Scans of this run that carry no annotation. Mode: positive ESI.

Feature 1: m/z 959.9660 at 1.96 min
{226.1171 <13.1> 247.9259 <17.1> 270.9400 <23.9> 321.9300 <19.8> 351.9248 <12.6> 456.9610 <16.7> 477.0771 <14.9> 565.9888 <15.3> 711.9646 <14.0> 715.9699 <13.5> 825.9566 <14.4> 830.7767 <14.9> 957.9937 <100.0> 959.9633 <43.2>}

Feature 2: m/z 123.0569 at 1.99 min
{78.0355 <10.5> 80.0520 <100.0> 96.0481 <7.8> 106.0298 <4.7> 123.0578 <79.1>}

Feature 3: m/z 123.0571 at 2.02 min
{78.0319 <9.0> 80.0522 <100.0> 81.0536 <9.2> 96.0477 <20.2> 123.0573 <87.1>}

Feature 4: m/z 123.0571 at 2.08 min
{78.0334 <5.5> 80.0504 <73.9> 96.0459 <27.1> 106.0302 <5.5> 123.0572 <100.0>}

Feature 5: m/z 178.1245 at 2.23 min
{79.0552 <2.0> 83.0176 <2.7> 83.0542 <2.8> 84.0855 <1.9> 89.0407 <2.3> 90.9489 <3.0> 91.0562 <100.0> 92.0604 <3.0> 93.0709 <1.9> 95.0478 <1.9> 119.0506 <41.9> 122.0984 <2.4> 124.0799 <2.4> 178.1258 <33.3>}

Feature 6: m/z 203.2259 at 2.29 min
{79.0559 <16.3> 84.0826 <100.0> 86.0991 <14.7> 111.0840 <14.3> 112.1122 <28.7> 115.9688 <11.2> 118.0677 <9.3> 119.0187 <15.1> 123.0317 <14.0> 123.1064 <7.0> 146.0614 <10.9>}

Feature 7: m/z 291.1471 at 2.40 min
{79.0571 <2.0> 83.0506 <2.0> 91.0554 <2.5> 94.0407 <2.9> 95.0892 <2.4> 109.0675 <3.8> 110.0358 <12.2> 119.0356 <6.4> 120.0889 <2.1> 136.0635 <37.7> 137.0474 <100.0> 138.0491 <5.2> 176.0708 <2.0> 291.1454 <8.4>}

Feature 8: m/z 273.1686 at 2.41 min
{79.0557 <8.4> 84.0840 <5.2> 85.0388 <10.8> 95.0853 <5.2> 97.0603 <5.0> 105.0709 <5.9> 121.0684 <5.7> 121.1011 <5.9> 123.0888 <7.1> 128.1090 <6.7> 131.0858 <9.5> 143.0878 <5.6> 227.1269 <5.7> 273.1684 <100.0>}

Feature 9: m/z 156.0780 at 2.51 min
{80.0516 <13.2> 82.0316 <44.9> 84.0329 <25.5> 92.0486 <15.9> 95.0915 <9.4> 98.0471 <13.7> 99.0579 <17.7> 110.0400 <14.8> 110.0652 <9.4> 113.0617 <17.7> 113.9693 <10.8> 124.0552 <23.9> 141.0535 <62.1> 156.0792 <100.0>}

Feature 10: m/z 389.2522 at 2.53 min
{79.0573 <7.7> 91.0540 <6.1> 95.0891 <6.1> 105.0718 <7.7> 109.1029 <5.7> 123.0839 <8.2> 123.1144 <4.6> 129.0698 <4.9> 147.0814 <5.2> 178.1217 <28.2> 205.1322 <28.7> 206.1391 <7.8> 387.2345 <19.4> 389.2516 <100.0>}

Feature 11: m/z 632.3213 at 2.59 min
{79.0557 <4.7> 86.0986 <42.2> 98.9855 <5.4> 104.1084 <24.0> 107.0881 <3.7> 125.0018 <42.5> 129.0717 <3.8> 129.1043 <3.9> 143.0111 <6.1> 166.0636 <4.3> 184.0751 <100.0> 185.0783 <8.6> 256.0939 <3.5> 632.3142 <4.2>}

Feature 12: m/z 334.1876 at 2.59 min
{79.0584 <16.3> 85.0335 <11.3> 85.0667 <24.7> 93.0725 <14.3> 97.0665 <31.6> 105.0483 <15.7> 105.0719 <16.1> 111.0494 <11.3> 119.0897 <17.7> 127.1129 <11.0> 137.0468 <100.0> 153.0035 <20.1> 196.1026 <11.9> 196.1318 <11.5>}

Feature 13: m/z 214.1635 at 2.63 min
{77.0067 <30.5> 79.0232 <100.0> 79.0560 <19.9> 81.0712 <19.0> 87.0358 <15.0> 93.0251 <13.7> 95.0185 <17.4> 99.0651 <15.3> 119.0834 <12.2> 121.0738 <19.3> 128.0621 <14.0> 129.0738 <11.5> 133.1030 <21.8> 155.1283 <11.2>}

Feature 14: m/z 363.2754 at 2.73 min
{81.0711 <13.8> 93.0716 <9.6> 121.0148 <7.8> 127.1138 <7.6> 137.0099 <17.1> 138.0107 <7.9> 139.0267 <8.5> 153.0077 <11.7> 155.0200 <59.3> 156.0179 <7.8> 156.9972 <10.7> 171.0170 <100.0> 172.0157 <14.8> 173.0114 <7.6>}

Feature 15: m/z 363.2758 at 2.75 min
{79.0576 <5.0> 81.0701 <5.4> 93.0401 <5.1> 121.0163 <7.7> 137.0123 <6.8> 153.0032 <14.1> 154.9878 <5.3> 155.0216 <35.9> 156.0179 <6.6> 157.0007 <10.9> 171.0153 <100.0> 172.0163 <7.3> 173.0077 <5.8> 189.0231 <4.9>}

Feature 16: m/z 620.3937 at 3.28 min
{81.0350 <2.5> 85.1028 <1.9> 86.0985 <37.6> 87.1016 <1.6> 98.9852 <3.2> 104.1089 <3.2> 125.0017 <33.2> 143.0121 <2.3> 155.0127 <1.5> 184.0749 <100.0> 185.0775 <5.7> 231.9751 <1.5> 481.3566 <1.6> 620.3928 <4.5>}

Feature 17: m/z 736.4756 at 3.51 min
{81.0355 <1.0> 86.0985 <20.7> 87.1011 <1.4> 98.9871 <2.1> 104.1095 <1.9> 125.0019 <17.5> 143.0114 <1.1> 184.0751 <100.0> 185.0779 <6.0> 186.0776 <1.1> 686.4371 <2.9> 687.4446 <1.5> 736.4798 <1.2>}

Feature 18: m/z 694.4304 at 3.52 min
{81.0360 <13.3> 86.0983 <26.5> 87.1009 <2.5> 91.0545 <2.6> 93.0703 <2.0> 107.0493 <2.2> 125.0017 <19.7> 135.0833 <3.4> 184.0753 <100.0> 185.0767 <5.7> 186.0779 <2.0> 503.3745 <13.0> 504.3766 <3.6> 644.3906 <3.1>}

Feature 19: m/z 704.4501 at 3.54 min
{86.0984 <25.5> 87.1015 <1.3> 91.0566 <1.2> 98.9851 <2.4> 104.1102 <1.6> 117.0729 <1.1> 125.0017 <19.7> 143.0115 <1.2> 184.0756 <100.0> 185.0778 <5.1> 341.3083 <1.6> 704.4525 <3.5>}

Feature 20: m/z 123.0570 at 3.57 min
{78.0382 <8.4> 80.0505 <57.9> 96.0456 <17.9> 123.0572 <100.0>}

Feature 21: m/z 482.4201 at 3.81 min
{83.0871 <2.6> 84.0835 <5.9> 85.0301 <100.0> 86.0332 <3.9> 86.0997 <3.0> 95.0870 <1.9> 98.9885 <2.5> 104.1099 <2.7> 144.1051 <3.8> 184.0750 <4.5> 185.0783 <2.0> 341.3039 <3.5> 423.3445 <2.3> 482.4251 <37.1>}

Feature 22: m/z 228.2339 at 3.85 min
{84.0835 <12.0> 95.0867 <8.1> 108.9710 <10.4> 121.0795 <15.9> 137.9675 <11.7> 144.0082 <9.4> 163.9691 <11.4> 167.1155 <8.1> 170.9800 <11.7> 221.8915 <7.5> 228.2378 <100.0>}

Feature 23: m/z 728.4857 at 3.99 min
{86.0985 <20.8> 87.1006 <1.4> 98.9859 <1.3> 104.1086 <2.2> 125.0017 <21.5> 184.0749 <100.0> 185.0785 <5.4> 186.0789 <1.3> 728.4863 <4.1>}

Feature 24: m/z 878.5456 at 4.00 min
{86.0983 <18.7> 87.1012 <1.2> 104.1091 <1.5> 125.0017 <12.2> 184.0751 <100.0> 185.0788 <5.8> 186.0775 <1.7> 874.5759 <1.4> 878.5460 <1.3>}

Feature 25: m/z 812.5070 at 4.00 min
{81.0716 <1.0> 86.0984 <21.0> 91.0556 <1.2> 93.0712 <1.1> 95.0869 <1.2> 104.1096 <1.3> 117.0719 <1.0> 125.0019 <15.5> 143.0108 <1.0> 184.0752 <100.0> 185.0782 <4.9> 186.0813 <1.3>}

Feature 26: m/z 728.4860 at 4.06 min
{81.0721 <1.5> 86.0985 <24.1> 87.1024 <1.8> 95.0510 <1.1> 104.1098 <1.8> 105.0719 <1.1> 117.0717 <1.1> 125.0022 <18.8> 143.0122 <2.3> 145.1041 <1.8> 184.0753 <100.0> 185.0793 <5.4> 584.4489 <1.2> 728.4877 <4.6>}

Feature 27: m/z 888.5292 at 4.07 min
{81.0724 <1.1> 86.0984 <16.2> 91.0560 <1.1> 93.0711 <1.2> 95.0867 <1.5> 98.9863 <1.4> 104.1086 <1.6> 125.0014 <13.1> 184.0752 <100.0> 185.0775 <5.6> 186.0810 <1.1> 341.3047 <1.2>}

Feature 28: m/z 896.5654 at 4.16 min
{86.0984 <19.5> 87.1027 <1.2> 104.1095 <1.6> 125.0019 <12.8> 146.9839 <1.2> 184.0752 <100.0> 185.0790 <4.9> 186.0811 <1.1> 896.5685 <1.3>}

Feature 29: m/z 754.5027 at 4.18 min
{86.0985 <23.0> 87.1019 <1.5> 104.1083 <2.9> 125.0016 <17.8> 143.0123 <1.4> 184.0750 <100.0> 185.0787 <5.4> 754.5021 <5.1>}

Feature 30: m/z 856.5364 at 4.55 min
{81.0710 <1.0> 86.0985 <20.7> 87.1032 <1.3> 91.0563 <2.4> 93.0720 <1.3> 95.0875 <1.0> 98.9858 <1.5> 104.1080 <1.8> 125.0017 <14.6> 131.0867 <1.2> 184.0749 <100.0> 185.0779 <5.8> 341.3049 <1.6> 854.5515 <1.0>}

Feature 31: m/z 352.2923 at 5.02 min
{79.0562 <10.3> 82.0673 <16.9> 86.0987 <53.0> 87.1014 <3.7> 95.0753 <11.2> 96.0822 <8.1> 98.9862 <19.5> 104.1090 <8.7> 125.0008 <67.9> 143.0139 <3.5> 173.9061 <4.5> 184.0753 <100.0> 264.2712 <43.7> 265.2712 <8.1>}

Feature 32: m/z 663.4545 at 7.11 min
{147.1184 <29.8> 251.0468 <40.1> 327.0790 <100.0> 328.0812 <20.8> 383.1423 <55.3> 384.1461 <15.2> 439.2031 <60.4> 440.2062 <17.2> 495.2663 <64.5> 496.2723 <21.2> 551.3279 <34.3> 552.3313 <12.0> 607.3943 <16.8> 663.4544 <15.2>}

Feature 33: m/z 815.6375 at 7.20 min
{86.0985 <19.5> 87.1016 <1.5> 98.9857 <1.7> 104.1090 <1.7> 125.0017 <16.8> 143.0126 <1.5> 184.0751 <100.0> 185.0780 <10.6> 186.0790 <2.1> 811.6071 <1.1> 812.6122 <1.4>}

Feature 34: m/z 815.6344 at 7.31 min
{86.0985 <22.5> 87.1021 <2.0> 104.1092 <1.7> 125.0013 <14.9> 143.0119 <1.0> 184.0751 <100.0> 185.0789 <9.1> 186.0819 <1.2> 811.6076 <1.1> 812.6106 <1.3> 815.6375 <1.1>}

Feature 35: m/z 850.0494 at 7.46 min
{81.0729 <1.9> 86.0991 <16.2> 125.0012 <18.8> 184.0747 <100.0> 185.0784 <1.7> 185.9501 <1.8> 212.9191 <1.9> 245.9363 <3.0> 263.9500 <2.0> 319.9320 <1.9> 563.9708 <2.5> 675.9803 <2.4> 807.9972 <15.4> 809.0003 <3.1>}

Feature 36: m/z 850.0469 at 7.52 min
{86.0986 <20.3> 87.1017 <1.5> 125.0003 <9.6> 175.9900 <2.3> 184.0750 <100.0> 185.0756 <6.4> 212.9197 <2.2> 299.9347 <1.9> 451.9498 <2.0> 675.9777 <1.6> 693.9930 <1.9> 807.9999 <15.9> 809.0004 <3.4> 850.0439 <2.0>}

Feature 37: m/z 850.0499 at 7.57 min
{86.0989 <10.5> 90.0161 <1.8> 91.0573 <3.3> 95.0120 <2.2> 95.0871 <1.6> 125.0017 <12.6> 184.0757 <100.0> 185.0789 <5.3> 245.9376 <5.9> 248.9132 <2.5> 264.9331 <1.7> 808.0019 <19.8> 809.0021 <4.3> 850.0491 <3.4>}

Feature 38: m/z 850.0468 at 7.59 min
{81.0721 <2.7> 86.0985 <21.5> 87.0449 <3.0> 87.1027 <2.6> 91.0574 <2.4> 95.0121 <2.5> 125.0017 <16.0> 184.0751 <100.0> 185.0768 <5.5> 245.9413 <2.9> 263.9499 <2.8> 675.9734 <3.7> 807.9998 <28.5> 808.9860 <2.5>}

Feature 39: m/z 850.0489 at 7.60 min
{86.0984 <22.5> 93.0703 <2.0> 125.0018 <18.2> 175.9915 <2.5> 184.0751 <100.0> 185.0761 <2.7> 185.9499 <2.6> 245.9391 <2.5> 299.9362 <2.8> 359.9543 <2.0> 655.9694 <2.7> 675.9763 <5.1> 807.9993 <26.3> 809.0090 <7.4>}

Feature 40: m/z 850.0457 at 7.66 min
{81.0726 <2.8> 86.0984 <16.8> 87.0475 <2.4> 125.0029 <14.0> 161.1389 <2.5> 184.0755 <100.0> 185.0788 <9.0> 245.9415 <3.5> 246.9346 <2.8> 266.9318 <3.3> 543.9619 <2.8> 807.9969 <33.0> 808.9957 <3.9> 850.0432 <3.9>}

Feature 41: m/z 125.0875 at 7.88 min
{83.0616 <87.5> 84.0637 <21.5> 108.0555 <19.4> 125.0870 <100.0>}

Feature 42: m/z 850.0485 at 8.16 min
{86.0982 <16.1> 98.9874 <7.5> 125.0004 <14.4> 184.0752 <100.0> 185.0791 <10.4> 210.9217 <4.8> 232.9182 <5.0> 245.9384 <19.0> 299.9339 <8.5> 339.9390 <6.3> 431.9520 <6.3> 675.9778 <15.9> 808.0057 <67.5> 808.9927 <8.5>}

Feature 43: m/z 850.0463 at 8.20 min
{86.0983 <25.4> 87.0464 <5.4> 125.0010 <13.0> 184.0762 <100.0> 245.9441 <8.5> 319.9325 <7.8> 431.9391 <5.3> 451.9496 <5.8> 563.9580 <4.6> 675.9830 <6.6> 693.9973 <7.7> 808.0002 <60.2> 809.0027 <13.5> 850.0427 <6.8>}

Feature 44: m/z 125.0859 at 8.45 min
{81.0529 <16.2> 83.0627 <32.4> 84.0555 <90.5> 84.0731 <33.1> 108.0574 <31.8> 125.0833 <100.0>}

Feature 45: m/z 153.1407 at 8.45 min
{82.0478 <5.9> 96.0820 <4.8> 98.0861 <5.5> 107.0626 <4.6> 109.0784 <13.9> 110.1139 <3.2> 124.0888 <13.5> 124.1220 <9.5> 137.1052 <9.7> 153.1402 <100.0>}

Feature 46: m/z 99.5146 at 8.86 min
{79.0047 <12.2> 88.0071 <33.1> 92.9507 <34.5> 94.9473 <10.5> 97.0110 <100.0> 98.0133 <34.2>}

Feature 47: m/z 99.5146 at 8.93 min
{74.9388 <8.1> 84.0059 <17.1> 88.0002 <15.8> 92.9509 <16.7> 97.0124 <100.0> 98.0074 <19.4>}

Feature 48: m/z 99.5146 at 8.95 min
{74.9389 <18.0> 88.0066 <53.9> 93.9531 <25.0> 97.0130 <100.0> 98.0077 <53.1>}

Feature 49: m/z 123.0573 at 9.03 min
{80.0525 <100.0> 96.0465 <33.2> 106.0289 <6.7> 123.0539 <65.5>}

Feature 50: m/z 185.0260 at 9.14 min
{84.9613 <100.0> 92.9058 <14.2> 101.9548 <30.4> 108.9575 <15.4> 116.9768 <49.2> 117.9812 <17.9> 126.0598 <18.3> 127.9758 <20.8> 138.9930 <15.0> 143.9611 <16.2> 148.9631 <16.2> 157.9756 <15.4> 165.1189 <14.2> 179.0250 <15.0>}

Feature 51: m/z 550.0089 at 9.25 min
{90.9487 <70.7> 95.0107 <19.6> 115.9635 <81.5> 131.9739 <15.3> 133.9720 <100.0> 151.9817 <15.6> 185.9522 <16.4> 202.9648 <16.9> 245.9333 <16.1> 247.9334 <64.6> 248.9126 <15.6> 265.9422 <23.8> 381.1462 <17.5> 527.5096 <15.6>}

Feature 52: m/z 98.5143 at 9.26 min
{84.0063 <14.9> 87.0075 <100.0> 88.0093 <17.1> 90.9494 <50.5> 95.0122 <17.4> 96.0112 <87.9>}

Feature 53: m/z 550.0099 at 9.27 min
{74.9360 <22.8> 90.9497 <44.5> 108.9593 <19.2> 115.9621 <52.7> 117.9639 <33.5> 133.9721 <100.0> 245.9345 <23.7> 246.9211 <22.5> 247.9355 <52.1> 248.9200 <32.4> 299.9252 <22.0> 321.9292 <31.5> 342.9269 <21.4> 526.9996 <60.0>}

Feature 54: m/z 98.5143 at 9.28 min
{74.9574 <18.2> 87.0067 <76.6> 88.0264 <19.5> 89.9528 <14.3> 90.9507 <47.2> 91.9482 <9.5> 93.0119 <30.7> 95.0654 <18.6> 96.0104 <100.0>}

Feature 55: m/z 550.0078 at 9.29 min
{74.9353 <17.4> 90.9507 <43.3> 95.0123 <43.5> 100.9454 <16.2> 115.9629 <47.7> 133.9727 <100.0> 151.9830 <41.0> 202.9649 <13.9> 203.9590 <23.4> 212.9153 <25.7> 247.9377 <14.6> 250.9175 <14.4> 526.9930 <13.9> 527.4973 <16.0>}

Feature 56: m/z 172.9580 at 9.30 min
{76.9312 <14.8> 79.0567 <15.2> 84.9634 <14.8> 90.9052 <100.0> 107.9559 <13.2> 108.9641 <14.0> 120.9805 <14.8> 125.9606 <15.6> 126.9266 <23.7> 131.9336 <51.8> 134.0115 <15.2> 148.9803 <13.2> 152.9734 <15.6> 165.0493 <12.8>}

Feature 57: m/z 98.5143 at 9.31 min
{84.0037 <10.1> 86.0099 <11.0> 87.0058 <40.9> 90.9506 <63.3> 95.0182 <12.7> 95.0342 <10.4> 96.0115 <100.0>}

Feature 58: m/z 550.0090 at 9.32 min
{74.9363 <31.2> 90.9488 <39.7> 115.9602 <97.5> 133.9722 <100.0> 151.9811 <36.5> 185.9500 <21.0> 212.9215 <25.0> 234.9659 <17.8> 245.9374 <16.8> 246.9233 <24.4> 247.9317 <59.0> 266.9289 <22.7> 299.9238 <16.6> 526.9965 <21.2>}

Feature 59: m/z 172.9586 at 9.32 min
{84.9605 <13.8> 90.9062 <100.0> 92.9042 <21.5> 102.9764 <8.9> 108.0441 <9.3> 108.9202 <15.4> 118.9645 <13.0> 120.9846 <24.7> 122.0047 <17.8> 122.0229 <25.1> 131.9300 <15.4> 147.0350 <14.6> 149.9424 <64.8> 167.9507 <17.8>}

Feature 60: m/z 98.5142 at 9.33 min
{87.0084 <98.1> 90.9491 <100.0> 91.9365 <18.8> 96.0100 <58.7> 97.0118 <23.1>}

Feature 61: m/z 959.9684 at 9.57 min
{276.1160 <23.8> 289.0081 <16.2> 310.9044 <15.4> 339.9400 <17.5> 340.9254 <17.1> 342.4105 <14.6> 399.3208 <17.5> 525.2062 <22.9> 565.9619 <22.9> 657.9767 <29.6> 790.0142 <17.5> 851.0079 <15.4> 957.9990 <100.0> 959.9729 <20.8>}

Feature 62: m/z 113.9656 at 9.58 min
{90.9496 <100.0> 100.9459 <10.3> 101.9456 <3.0> 107.9523 <2.3> 108.9279 <2.8> 108.9606 <51.6> 110.9640 <3.0>}

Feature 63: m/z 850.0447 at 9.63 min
{243.9457 <8.8> 245.0056 <5.6> 245.9376 <12.4> 250.9106 <8.6> 267.9990 <6.4> 299.9300 <8.2> 319.9342 <8.1> 471.9554 <9.6> 543.9462 <6.6> 563.9671 <10.7> 675.9796 <13.9> 695.9897 <5.7> 808.0015 <100.0> 809.0098 <13.6>}

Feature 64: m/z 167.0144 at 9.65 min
{84.9615 <100.0> 95.0480 <5.8> 102.9713 <26.6> 111.9532 <10.4> 119.9509 <11.3> 159.9800 <4.3> 161.9351 <14.1> 164.0686 <3.7>}

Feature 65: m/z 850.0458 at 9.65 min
{95.0099 <6.3> 175.9905 <8.8> 234.9681 <8.0> 243.9419 <6.3> 245.9368 <18.4> 264.9381 <5.8> 319.9299 <6.8> 451.9512 <5.5> 543.9599 <7.3> 675.9849 <14.4> 693.9960 <10.8> 808.0022 <100.0> 809.0084 <15.7> 850.0541 <10.7>}

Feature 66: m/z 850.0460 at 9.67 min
{243.9423 <6.7> 245.9391 <18.6> 266.9314 <6.6> 299.9293 <7.4> 320.9214 <6.7> 359.9443 <6.7> 451.9572 <6.9> 543.9535 <5.3> 563.9664 <6.3> 655.9771 <8.5> 675.9760 <19.0> 807.9996 <100.0> 809.0031 <19.4> 850.0467 <10.3>}

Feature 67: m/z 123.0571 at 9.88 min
{78.0371 <24.7> 79.0431 <9.3> 80.0517 <56.3> 94.0671 <8.4> 96.0479 <20.6> 105.0514 <7.1> 123.0564 <100.0>}

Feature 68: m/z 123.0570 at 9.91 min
{78.0364 <8.7> 80.0521 <63.1> 89.1204 <5.1> 96.0495 <43.2> 123.0562 <100.0>}

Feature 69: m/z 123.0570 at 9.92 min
{80.0514 <39.3> 80.9956 <5.5> 96.0418 <22.3> 103.9438 <11.5> 117.9355 <6.3> 123.0577 <100.0>}

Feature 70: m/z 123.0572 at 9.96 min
{80.0517 <62.6> 90.9898 <8.9> 96.0459 <25.0> 106.0303 <11.5> 123.0554 <100.0>}

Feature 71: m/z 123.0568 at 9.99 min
{80.0523 <100.0> 95.0616 <5.8> 96.0465 <20.0> 106.0339 <9.6> 123.0577 <71.2>}

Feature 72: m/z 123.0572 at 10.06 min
{80.0516 <86.8> 81.0569 <6.0> 96.0449 <5.7> 97.0450 <3.9> 105.0343 <4.0> 123.0569 <100.0>}

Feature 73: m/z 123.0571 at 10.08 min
{78.0351 <7.9> 80.0521 <48.1> 92.0591 <4.0> 96.0467 <33.6> 123.0574 <100.0>}

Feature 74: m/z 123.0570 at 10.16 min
{78.0311 <10.2> 80.0513 <100.0> 105.0452 <8.3> 106.0303 <11.1> 123.0568 <97.1>}

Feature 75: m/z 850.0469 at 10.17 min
{175.9886 <8.5> 236.9633 <8.3> 245.9376 <19.3> 248.9172 <5.1> 319.9331 <6.7> 451.9480 <5.7> 523.9665 <6.3> 563.9730 <12.8> 675.9926 <19.0> 695.9927 <8.1> 807.9991 <100.0> 809.0058 <13.9> 809.9988 <6.6> 850.0409 <9.3>}

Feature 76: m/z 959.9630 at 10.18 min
{123.0564 <18.5> 182.9700 <16.7> 259.9480 <15.3> 305.0944 <17.1> 319.9258 <16.2> 397.8564 <15.7> 420.8762 <17.6> 442.9912 <17.1> 592.2337 <21.8> 623.3503 <15.7> 713.9562 <26.4> 825.9511 <24.1> 922.0268 <15.7> 957.9889 <100.0>}

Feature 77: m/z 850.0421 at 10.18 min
{175.9900 <18.1> 243.9411 <7.0> 245.9368 <13.3> 247.9312 <12.1> 248.9202 <10.2> 299.9314 <12.1> 319.9369 <9.7> 359.9522 <6.6> 563.9521 <7.0> 675.9763 <24.8> 807.9997 <100.0> 808.9942 <13.7> 810.0274 <7.9> 850.0462 <10.6>}

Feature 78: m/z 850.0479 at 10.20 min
{154.9997 <10.4> 245.9368 <18.6> 246.9250 <8.6> 247.9326 <10.2> 299.9277 <8.0> 319.9342 <8.6> 523.9588 <7.7> 543.9716 <9.8> 563.9835 <8.0> 675.9846 <18.7> 693.9807 <8.1> 807.9997 <100.0> 808.9951 <26.7> 850.0434 <9.1>}

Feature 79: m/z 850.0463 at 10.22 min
{95.0123 <13.0> 175.9922 <11.2> 185.9495 <6.3> 245.9408 <16.2> 246.9208 <7.8> 299.9272 <14.1> 317.9413 <13.3> 431.9458 <8.3> 543.9624 <11.0> 675.9824 <17.5> 693.9971 <9.1> 807.9999 <100.0> 809.0060 <16.5> 850.0485 <6.2>}

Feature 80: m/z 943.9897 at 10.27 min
{213.0296 <16.8> 229.9278 <16.0> 254.8948 <14.3> 314.8802 <13.1> 337.1856 <16.8> 432.0527 <10.7> 507.4880 <13.5> 517.2645 <12.7> 607.2814 <13.1> 639.2150 <15.2> 751.9150 <13.1> 760.1724 <10.7> 940.9916 <16.0> 943.9852 <100.0>}

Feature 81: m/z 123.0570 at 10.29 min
{78.0346 <16.9> 80.0524 <62.8> 96.0476 <22.0> 123.0573 <100.0>}

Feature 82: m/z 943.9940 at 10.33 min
{253.1297 <10.1> 410.4999 <19.0> 422.8320 <8.9> 451.4901 <14.2> 522.7261 <18.6> 597.6581 <7.3> 610.7562 <9.3> 616.8664 <8.9> 652.9382 <8.1> 705.8834 <6.9> 775.5459 <14.6> 815.3745 <8.5> 901.9881 <9.7> 943.9901 <100.0>}

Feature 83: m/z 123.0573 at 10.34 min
{80.0516 <83.7> 96.0457 <23.7> 97.0107 <7.3> 121.0687 <9.6> 123.0573 <100.0>}

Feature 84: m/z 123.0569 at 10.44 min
{78.9971 <10.6> 79.0377 <13.2> 80.0518 <70.9> 82.0671 <15.2> 96.0448 <16.8> 123.0569 <100.0>}

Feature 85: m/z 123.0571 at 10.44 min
{78.0382 <4.3> 80.0508 <71.8> 96.0508 <12.9> 106.0200 <2.8> 123.0574 <100.0>}

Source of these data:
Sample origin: Mus musculus
Mass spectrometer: maXis
This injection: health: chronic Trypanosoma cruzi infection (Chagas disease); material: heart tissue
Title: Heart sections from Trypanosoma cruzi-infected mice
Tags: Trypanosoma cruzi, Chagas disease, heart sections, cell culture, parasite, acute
